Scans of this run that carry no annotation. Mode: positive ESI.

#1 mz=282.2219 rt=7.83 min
# m/z | rel_int
85.100 | 36
127.078 | 24
128.951 | 18
138.139 | 23
152.114 | 23
168.038 | 33
236.884 | 32
263.134 | 13
282.221 | 100

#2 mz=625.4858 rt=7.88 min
# m/z | rel_int
110.069 | 40
112.079 | 41
140.066 | 45
162.904 | 43
168.036 | 41
177.113 | 76
183.101 | 58
211.244 | 45
221.161 | 40
285.210 | 41
303.125 | 44
308.287 | 52
319.774 | 46
372.226 | 45
451.229 | 42
455.335 | 42
500.369 | 42
514.673 | 55
537.442 | 52
622.423 | 57
623.453 | 68
625.481 | 100

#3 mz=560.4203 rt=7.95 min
# m/z | rel_int
89.062 | 37
101.060 | 40
133.090 | 35
177.104 | 39
206.135 | 42
265.163 | 31
295.094 | 28
301.218 | 24
312.250 | 43
320.738 | 28
346.248 | 26
355.314 | 24
382.954 | 31
411.359 | 29
426.342 | 26
431.303 | 35
523.364 | 34
525.426 | 31
530.368 | 25
549.402 | 27
557.390 | 65
560.418 | 100

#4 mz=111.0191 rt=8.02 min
# m/z | rel_int
77.376 | 5
99.514 | 58
99.522 | 39
99.529 | 58
100.508 | 55
107.006 | 55
108.517 | 100
109.511 | 25

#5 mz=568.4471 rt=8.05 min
# m/z | rel_int
80.945 | 75
85.102 | 78
115.111 | 69
133.096 | 59
141.158 | 68
173.161 | 74
177.112 | 64
216.924 | 69
217.158 | 80
283.176 | 61
298.261 | 58
327.198 | 63
365.781 | 58
366.975 | 61
377.330 | 74
381.290 | 58
463.353 | 95
463.409 | 96
472.353 | 69
485.377 | 63
551.446 | 61
552.461 | 100

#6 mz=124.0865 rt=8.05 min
# m/z | rel_int
122.928 | 7
123.089 | 28
123.113 | 21
124.037 | 27
124.086 | 100

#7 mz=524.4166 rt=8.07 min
# m/z | rel_int
89.061 | 44
91.058 | 36
127.143 | 38
133.090 | 74
177.117 | 46
184.887 | 34
199.141 | 32
202.900 | 30
211.096 | 32
233.233 | 34
268.123 | 31
283.180 | 61
284.807 | 31
373.321 | 32
381.333 | 42
480.380 | 37
481.409 | 32
505.876 | 36
507.432 | 100
510.447 | 33
521.341 | 42
524.416 | 76

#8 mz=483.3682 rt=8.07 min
# m/z | rel_int
87.053 | 39
95.087 | 38
109.096 | 24
131.082 | 23
133.088 | 34
135.102 | 22
158.967 | 35
164.027 | 29
177.110 | 33
179.818 | 27
239.154 | 22
245.071 | 23
381.331 | 39
431.361 | 32
435.371 | 27
437.053 | 29
465.388 | 24
477.830 | 40
481.300 | 35
481.366 | 100
481.431 | 27
483.362 | 61

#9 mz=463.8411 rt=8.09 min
# m/z | rel_int
81.031 | 38
82.984 | 28
115.077 | 25
115.113 | 100
117.091 | 25
128.947 | 30
157.120 | 36
173.153 | 31
177.115 | 33
177.152 | 40
185.130 | 37
214.153 | 47
270.227 | 44
313.204 | 36
347.285 | 23
369.257 | 30
370.258 | 26
370.297 | 45
389.271 | 33
394.220 | 29
394.824 | 25
429.261 | 30

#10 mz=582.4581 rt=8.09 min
# m/z | rel_int
87.042 | 21
95.089 | 21
134.092 | 26
177.110 | 40
191.071 | 27
213.109 | 21
216.067 | 25
219.123 | 29
284.190 | 20
285.287 | 44
312.244 | 19
319.227 | 21
327.197 | 28
337.110 | 22
369.371 | 20
382.302 | 20
385.327 | 26
565.435 | 20
567.444 | 23
568.489 | 33
579.376 | 21
582.455 | 100

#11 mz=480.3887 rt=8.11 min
# m/z | rel_int
133.086 | 100
161.076 | 54
205.106 | 82
226.955 | 56
235.210 | 66
237.156 | 55
239.147 | 67
276.055 | 62
330.253 | 45
339.109 | 52
388.439 | 48
399.340 | 62
433.805 | 54
435.367 | 87
436.384 | 78
437.369 | 56
444.712 | 62
450.909 | 68
461.391 | 66
463.398 | 76
477.352 | 56
478.186 | 68

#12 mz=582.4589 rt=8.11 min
# m/z | rel_int
87.053 | 23
92.022 | 32
199.098 | 28
280.273 | 34
281.175 | 29
283.179 | 22
291.217 | 22
294.234 | 23
302.807 | 36
307.147 | 29
312.757 | 24
329.311 | 21
330.261 | 21
378.087 | 25
424.760 | 22
471.243 | 21
525.800 | 33
550.480 | 24
568.497 | 24
579.380 | 22
579.423 | 22
582.454 | 100

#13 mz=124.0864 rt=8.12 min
# m/z | rel_int
123.091 | 29
123.942 | 26
124.033 | 40
124.086 | 100

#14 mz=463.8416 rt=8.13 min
# m/z | rel_int
101.096 | 37
109.098 | 25
115.112 | 100
117.095 | 27
131.089 | 33
173.154 | 52
185.135 | 37
207.206 | 25
214.156 | 61
215.171 | 31
231.195 | 25
261.045 | 24
264.209 | 27
268.026 | 24
270.220 | 31
297.290 | 30
364.295 | 25
404.313 | 26
429.299 | 27
444.234 | 25
455.828 | 35
463.845 | 28

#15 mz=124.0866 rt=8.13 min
# m/z | rel_int
107.062 | 33
124.087 | 100

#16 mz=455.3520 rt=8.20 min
# m/z | rel_int
109.098 | 41
123.115 | 47
125.120 | 51
137.133 | 100
147.117 | 47
154.084 | 47
157.100 | 45
164.159 | 62
174.130 | 50
191.137 | 51
191.159 | 66
201.170 | 45
205.154 | 40
250.151 | 43
259.214 | 41
277.199 | 61
291.190 | 64
315.307 | 47
322.814 | 50
369.298 | 46
453.301 | 44
455.358 | 72

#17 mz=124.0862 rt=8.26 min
# m/z | rel_int
119.325 | 7
124.086 | 100

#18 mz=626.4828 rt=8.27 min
# m/z | rel_int
133.088 | 19
149.128 | 25
203.103 | 24
205.107 | 24
212.242 | 23
218.926 | 22
221.134 | 22
242.857 | 29
253.216 | 24
265.143 | 23
288.847 | 23
309.128 | 22
461.079 | 20
465.740 | 21
468.352 | 23
481.251 | 21
488.685 | 32
539.855 | 25
547.633 | 27
609.497 | 25
624.435 | 26
626.482 | 100

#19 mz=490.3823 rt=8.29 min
# m/z | rel_int
97.104 | 50
115.110 | 100
125.064 | 46
158.966 | 54
170.093 | 54
173.152 | 91
174.156 | 59
185.143 | 46
199.138 | 46
203.168 | 69
231.200 | 96
232.207 | 44
243.179 | 55
261.209 | 56
269.707 | 53
298.735 | 72
327.783 | 76
349.826 | 61
352.893 | 48
366.294 | 51
430.280 | 60
484.335 | 54

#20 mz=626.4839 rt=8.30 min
# m/z | rel_int
117.094 | 52
177.141 | 59
183.128 | 47
205.108 | 49
236.153 | 55
244.837 | 56
258.006 | 44
265.182 | 49
308.887 | 59
327.074 | 100
409.345 | 47
456.706 | 49
500.738 | 46
516.099 | 48
522.709 | 45
533.835 | 50
567.285 | 50
607.446 | 56
612.464 | 50
623.459 | 58
624.522 | 44
626.484 | 86

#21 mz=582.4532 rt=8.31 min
# m/z | rel_int
89.059 | 23
107.958 | 20
113.129 | 14
118.092 | 21
131.068 | 16
133.104 | 18
173.098 | 13
182.900 | 17
221.141 | 15
234.196 | 19
292.117 | 15
327.208 | 14
345.974 | 15
362.783 | 14
384.375 | 18
394.445 | 20
421.338 | 22
446.806 | 15
525.699 | 16
539.435 | 19
547.405 | 13
582.454 | 100

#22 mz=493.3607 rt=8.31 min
# m/z | rel_int
115.111 | 89
117.088 | 80
166.126 | 33
173.156 | 97
174.160 | 79
184.891 | 81
196.138 | 36
214.154 | 100
231.192 | 63
233.220 | 48
243.175 | 71
298.738 | 30
301.213 | 40
307.239 | 33
309.229 | 61
330.231 | 32
357.107 | 30
371.261 | 30
429.272 | 33
482.381 | 34
484.847 | 40
485.344 | 34

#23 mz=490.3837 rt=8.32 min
# m/z | rel_int
90.025 | 29
101.098 | 22
115.110 | 100
115.136 | 22
117.092 | 23
160.152 | 27
173.154 | 94
174.161 | 25
185.134 | 95
193.140 | 30
214.157 | 83
215.165 | 30
231.191 | 32
233.178 | 35
234.177 | 25
243.176 | 40
249.206 | 30
261.707 | 27
270.230 | 25
275.223 | 21
289.242 | 21
291.210 | 30

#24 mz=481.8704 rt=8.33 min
# m/z | rel_int
81.031 | 26
99.083 | 28
115.112 | 100
117.087 | 29
173.150 | 100
175.131 | 75
175.162 | 31
181.124 | 29
185.135 | 65
189.141 | 26
214.157 | 27
231.200 | 33
232.204 | 47
233.182 | 46
243.173 | 27
252.189 | 31
293.225 | 35
348.920 | 26
366.811 | 25
435.375 | 30
436.807 | 32
463.396 | 32

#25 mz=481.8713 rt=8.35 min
# m/z | rel_int
81.034 | 60
101.095 | 23
115.114 | 71
116.116 | 29
117.091 | 49
124.083 | 21
159.138 | 29
173.154 | 100
175.134 | 81
184.884 | 22
186.908 | 27
209.114 | 22
214.160 | 27
231.201 | 47
233.177 | 42
299.233 | 22
337.248 | 27
351.263 | 22
405.325 | 22
429.402 | 21
438.812 | 24
461.844 | 22

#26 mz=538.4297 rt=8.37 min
# m/z | rel_int
87.927 | 41
111.077 | 35
113.134 | 46
123.115 | 34
133.087 | 73
177.115 | 29
186.884 | 30
188.103 | 36
196.135 | 31
207.186 | 29
213.222 | 31
298.855 | 28
360.749 | 37
383.343 | 36
389.705 | 41
400.727 | 29
449.398 | 41
480.501 | 45
494.423 | 35
511.426 | 28
520.579 | 28
538.427 | 100

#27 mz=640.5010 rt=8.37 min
# m/z | rel_int
87.041 | 70
171.020 | 60
187.156 | 81
210.147 | 100
223.110 | 63
223.164 | 69
228.136 | 69
244.846 | 60
254.017 | 63
295.692 | 97
317.167 | 63
339.288 | 86
363.078 | 57
436.782 | 59
471.748 | 89
476.145 | 60
528.301 | 61
550.666 | 63
575.396 | 54
597.001 | 80
625.461 | 59
637.447 | 64

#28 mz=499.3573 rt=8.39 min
# m/z | rel_int
101.066 | 26
112.085 | 27
140.900 | 19
184.891 | 21
226.146 | 18
226.954 | 18
227.134 | 24
242.835 | 15
279.876 | 19
296.697 | 21
347.751 | 25
384.803 | 18
399.252 | 21
430.906 | 19
437.301 | 19
439.357 | 25
450.288 | 27
459.305 | 16
481.255 | 20
497.349 | 16
497.531 | 27
499.364 | 100

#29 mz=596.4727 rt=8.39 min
# m/z | rel_int
87.041 | 44
89.056 | 79
131.070 | 49
145.099 | 46
171.103 | 36
177.114 | 46
205.108 | 35
241.245 | 38
245.189 | 38
247.241 | 37
266.258 | 54
277.252 | 34
323.249 | 36
344.275 | 36
346.791 | 38
460.708 | 53
520.656 | 36
539.332 | 44
541.625 | 38
582.504 | 65
593.431 | 49
596.475 | 100

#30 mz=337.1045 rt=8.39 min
# m/z | rel_int
80.948 | 57
85.100 | 42
129.093 | 36
150.059 | 42
206.997 | 42
226.751 | 36
226.948 | 38
232.138 | 58
270.158 | 26
291.940 | 50
296.855 | 45
335.188 | 38
337.105 | 100

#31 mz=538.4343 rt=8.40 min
# m/z | rel_int
115.108 | 62
116.946 | 47
130.062 | 95
133.086 | 53
140.109 | 51
178.087 | 49
184.217 | 52
184.890 | 62
193.159 | 66
211.240 | 61
260.846 | 66
270.181 | 71
313.294 | 86
387.340 | 65
389.325 | 55
422.799 | 67
447.352 | 54
481.748 | 58
493.424 | 51
521.443 | 65
522.445 | 100
523.441 | 71

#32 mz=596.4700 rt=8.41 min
# m/z | rel_int
90.055 | 71
97.071 | 97
117.088 | 80
133.090 | 90
186.892 | 90
188.900 | 78
216.181 | 69
228.184 | 66
265.146 | 100
267.209 | 90
281.135 | 71
307.080 | 64
343.320 | 71
367.299 | 66
418.717 | 81
430.906 | 75
461.766 | 93
475.433 | 78
507.844 | 88
560.096 | 80
578.465 | 97
594.400 | 68

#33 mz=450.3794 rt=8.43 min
# m/z | rel_int
89.055 | 53
112.073 | 44
113.133 | 35
135.086 | 54
151.098 | 39
172.168 | 45
177.107 | 43
188.150 | 40
195.117 | 57
223.112 | 50
251.044 | 41
291.183 | 31
306.899 | 32
317.914 | 39
402.811 | 39
405.364 | 58
406.365 | 36
414.335 | 26
433.357 | 27
436.358 | 46
448.400 | 40
450.375 | 100

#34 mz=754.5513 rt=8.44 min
# m/z | rel_int
113.131 | 50
117.090 | 41
151.013 | 36
173.153 | 67
243.170 | 45
264.179 | 55
267.167 | 47
293.201 | 58
330.773 | 53
375.212 | 40
400.755 | 40
411.338 | 38
442.329 | 40
453.072 | 42
693.510 | 48
751.186 | 37
751.491 | 37
751.562 | 43
751.622 | 50
752.072 | 100
752.123 | 48
754.545 | 96

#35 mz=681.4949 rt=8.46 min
# m/z | rel_int
80.950 | 41
102.068 | 43
126.990 | 54
133.090 | 100
177.114 | 47
185.116 | 54
187.994 | 45
239.156 | 47
255.277 | 41
282.280 | 45
311.313 | 52
385.354 | 46
428.278 | 49
638.515 | 42
660.967 | 41
661.253 | 42
672.959 | 38
673.469 | 46
673.989 | 48
675.934 | 43
676.450 | 70
679.458 | 57

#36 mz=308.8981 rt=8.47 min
# m/z | rel_int
90.977 | 100
178.164 | 5
182.099 | 42
184.886 | 41
207.118 | 30
236.878 | 44
237.119 | 41
242.847 | 29
255.156 | 5
277.173 | 33
280.845 | 36

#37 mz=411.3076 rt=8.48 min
# m/z | rel_int
169.199 | 22
213.068 | 16
280.156 | 18
301.135 | 17
355.205 | 22
363.302 | 7
391.316 | 14
396.425 | 18
409.257 | 17
409.338 | 13
411.303 | 100

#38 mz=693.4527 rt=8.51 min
# m/z | rel_int
116.126 | 24
173.113 | 28
228.199 | 28
244.169 | 30
280.828 | 31
291.105 | 26
291.223 | 25
313.196 | 24
315.264 | 21
389.277 | 27
407.344 | 23
411.790 | 27
412.238 | 25
430.259 | 22
441.310 | 28
455.203 | 21
498.396 | 28
550.651 | 22
553.444 | 28
648.939 | 32
649.071 | 27
693.451 | 100

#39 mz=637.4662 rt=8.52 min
# m/z | rel_int
125.089 | 37
133.088 | 44
140.078 | 40
141.161 | 45
168.035 | 44
190.903 | 40
205.105 | 42
230.903 | 40
243.151 | 46
329.242 | 39
341.352 | 40
424.738 | 38
431.179 | 40
457.309 | 42
505.665 | 46
539.411 | 37
576.431 | 45
586.492 | 48
591.056 | 39
629.469 | 39
631.456 | 42
637.458 | 100

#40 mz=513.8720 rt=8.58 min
# m/z | rel_int
97.104 | 22
115.110 | 100
117.040 | 24
117.092 | 68
139.071 | 22
164.146 | 26
173.155 | 22
175.134 | 40
185.132 | 38
188.106 | 23
191.178 | 23
214.157 | 35
218.805 | 26
231.197 | 29
233.099 | 22
233.177 | 33
239.156 | 26
243.179 | 21
250.211 | 37
326.251 | 24
405.327 | 38
482.377 | 22

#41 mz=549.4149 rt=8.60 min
# m/z | rel_int
89.061 | 81
115.113 | 36
133.087 | 54
144.076 | 48
155.103 | 40
213.044 | 35
221.138 | 39
232.122 | 38
249.189 | 40
252.164 | 44
276.162 | 49
326.815 | 40
343.154 | 38
414.752 | 38
453.360 | 37
532.678 | 38
532.889 | 41
540.902 | 100
541.398 | 47
543.376 | 40
543.867 | 35
544.391 | 36

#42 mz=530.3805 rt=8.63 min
# m/z | rel_int
97.100 | 100
133.086 | 67
155.107 | 45
177.115 | 50
219.991 | 43
221.135 | 72
250.235 | 45
255.232 | 53
276.157 | 48
298.676 | 59
337.415 | 41
380.274 | 56
394.263 | 67
468.777 | 44
496.326 | 41
518.889 | 40
519.899 | 47
521.376 | 45
521.865 | 96
527.393 | 51
527.880 | 50
528.424 | 40

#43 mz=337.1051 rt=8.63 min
# m/z | rel_int
143.844 | 4
175.036 | 45
190.897 | 40
251.908 | 32
269.965 | 38
296.875 | 25
303.315 | 31
313.882 | 25
326.841 | 29
337.105 | 100

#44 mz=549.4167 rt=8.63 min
# m/z | rel_int
101.084 | 42
115.111 | 64
173.153 | 100
174.164 | 72
184.905 | 58
214.151 | 86
231.197 | 65
233.165 | 87
253.286 | 50
308.817 | 42
310.279 | 47
324.881 | 35
354.894 | 48
419.698 | 62
430.783 | 66
461.066 | 59
481.251 | 50
528.017 | 66
536.985 | 69
541.574 | 76
547.406 | 53
549.421 | 69

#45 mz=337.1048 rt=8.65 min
# m/z | rel_int
101.024 | 45
119.955 | 35
151.938 | 41
198.192 | 37
227.215 | 33
261.244 | 32
277.107 | 34
319.287 | 29
329.845 | 42
337.108 | 100

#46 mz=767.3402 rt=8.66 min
# m/z | rel_int
177.109 | 31
184.895 | 30
193.013 | 36
219.117 | 28
246.838 | 28
256.233 | 38
283.266 | 100
284.270 | 33
300.997 | 28
309.163 | 29
394.769 | 33
430.775 | 31
451.719 | 33
482.740 | 41
567.380 | 28
599.428 | 88
600.425 | 32
742.900 | 28
763.506 | 30
764.034 | 30
764.653 | 31
765.632 | 30

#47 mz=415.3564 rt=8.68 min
# m/z | rel_int
107.961 | 35
172.111 | 35
179.142 | 30
184.887 | 31
185.888 | 18
212.207 | 30
243.942 | 41
247.032 | 21
278.064 | 17
279.903 | 32
301.144 | 21
341.886 | 25
352.979 | 12
366.405 | 28
371.219 | 26
411.786 | 20
412.505 | 8
412.844 | 14
413.220 | 12
413.271 | 100
413.309 | 30
415.350 | 33

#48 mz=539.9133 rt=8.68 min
# m/z | rel_int
115.112 | 47
117.090 | 67
133.077 | 32
173.157 | 65
182.865 | 32
184.890 | 56
193.165 | 53
202.009 | 38
214.161 | 46
233.174 | 49
280.296 | 38
280.819 | 31
301.138 | 46
310.844 | 34
330.235 | 41
346.792 | 31
494.720 | 33
501.348 | 42
520.467 | 37
520.512 | 100
523.551 | 32
538.383 | 58

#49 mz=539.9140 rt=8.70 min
# m/z | rel_int
114.134 | 36
115.074 | 30
115.110 | 100
117.093 | 72
119.108 | 48
173.014 | 38
173.155 | 81
174.140 | 39
175.140 | 46
185.136 | 68
212.184 | 32
214.161 | 49
232.192 | 35
236.236 | 37
241.205 | 39
290.237 | 35
349.068 | 39
365.275 | 36
445.312 | 31
472.482 | 38
520.566 | 32
524.483 | 32

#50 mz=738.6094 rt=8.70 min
# m/z | rel_int
115.113 | 38
137.129 | 32
145.122 | 100
217.181 | 66
258.169 | 40
267.148 | 34
289.240 | 61
290.281 | 29
339.354 | 32
343.232 | 34
349.269 | 35
361.285 | 29
433.364 | 36
472.755 | 29
505.451 | 29
543.816 | 28
563.371 | 27
578.662 | 36
703.598 | 42
721.593 | 40
736.666 | 30
738.612 | 76

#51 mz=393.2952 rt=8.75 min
# m/z | rel_int
95.084 | 54
97.102 | 36
113.129 | 39
119.084 | 35
133.099 | 35
139.150 | 46
142.923 | 54
145.107 | 63
149.024 | 67
149.130 | 82
157.102 | 42
158.971 | 40
159.116 | 100
160.114 | 41
174.138 | 40
215.176 | 44
219.217 | 45
247.241 | 41
255.200 | 36
261.253 | 39
285.260 | 44
286.833 | 39

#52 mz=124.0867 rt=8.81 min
# m/z | rel_int
123.965 | 11
124.034 | 12
124.061 | 7
124.086 | 100

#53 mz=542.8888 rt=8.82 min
# m/z | rel_int
101.094 | 30
115.079 | 27
115.110 | 100
116.113 | 27
117.090 | 90
117.107 | 38
159.136 | 35
173.153 | 54
174.169 | 45
175.134 | 49
184.889 | 28
190.900 | 32
197.105 | 28
212.184 | 36
226.952 | 35
233.175 | 64
236.862 | 31
301.721 | 41
350.816 | 35
365.286 | 30
427.283 | 31
540.409 | 28

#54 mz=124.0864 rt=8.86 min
# m/z | rel_int
123.091 | 8
123.975 | 11
124.038 | 13
124.087 | 100

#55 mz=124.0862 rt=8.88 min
# m/z | rel_int
123.090 | 19
124.042 | 27
124.088 | 100
124.172 | 4
124.363 | 6

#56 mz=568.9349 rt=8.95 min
# m/z | rel_int
81.034 | 10
115.076 | 8
115.112 | 100
117.091 | 32
159.136 | 10
173.155 | 79
175.131 | 22
185.130 | 10
203.163 | 15
214.156 | 31
231.193 | 22
232.196 | 16
233.178 | 19
234.180 | 8
251.181 | 12
280.267 | 11
298.742 | 10
307.251 | 12
330.237 | 9
407.304 | 12
429.285 | 12
541.418 | 8

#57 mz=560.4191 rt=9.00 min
# m/z | rel_int
80.951 | 41
98.063 | 61
101.070 | 44
101.102 | 47
107.965 | 50
115.111 | 42
117.091 | 100
120.003 | 35
151.152 | 50
158.974 | 37
173.153 | 35
175.036 | 37
202.894 | 49
226.951 | 39
284.100 | 45
286.810 | 34
350.809 | 37
382.852 | 34
404.761 | 35
407.300 | 40
443.316 | 38
446.327 | 39

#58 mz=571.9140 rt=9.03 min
# m/z | rel_int
97.106 | 49
111.010 | 56
115.113 | 57
117.090 | 92
117.111 | 56
175.137 | 85
184.887 | 100
231.196 | 55
269.248 | 57
269.723 | 58
272.195 | 48
292.147 | 64
301.218 | 63
352.804 | 54
369.260 | 52
400.724 | 55
404.753 | 48
408.299 | 65
423.343 | 48
479.265 | 48
528.987 | 52
540.502 | 60

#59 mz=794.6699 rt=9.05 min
# m/z | rel_int
108.083 | 35
122.096 | 32
159.067 | 37
164.922 | 41
173.114 | 35
178.958 | 46
227.233 | 33
251.064 | 47
253.185 | 37
255.234 | 85
269.243 | 72
283.263 | 100
284.267 | 64
309.146 | 37
326.884 | 44
385.440 | 35
447.711 | 34
509.289 | 37
605.699 | 32
629.462 | 34
679.448 | 35
794.674 | 51

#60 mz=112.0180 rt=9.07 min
# m/z | rel_int
88.004 | 66
89.002 | 100
106.014 | 88
107.010 | 98
108.010 | 25
109.015 | 81
110.017 | 57

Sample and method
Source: Homo sapiens
Mass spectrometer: maXis
Time: week 0.5
Treatment: personal products before study
Clinical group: healthy
Material: skin swab, Arm
Method: C18 positive ESI, maXis Q-TOF
Study: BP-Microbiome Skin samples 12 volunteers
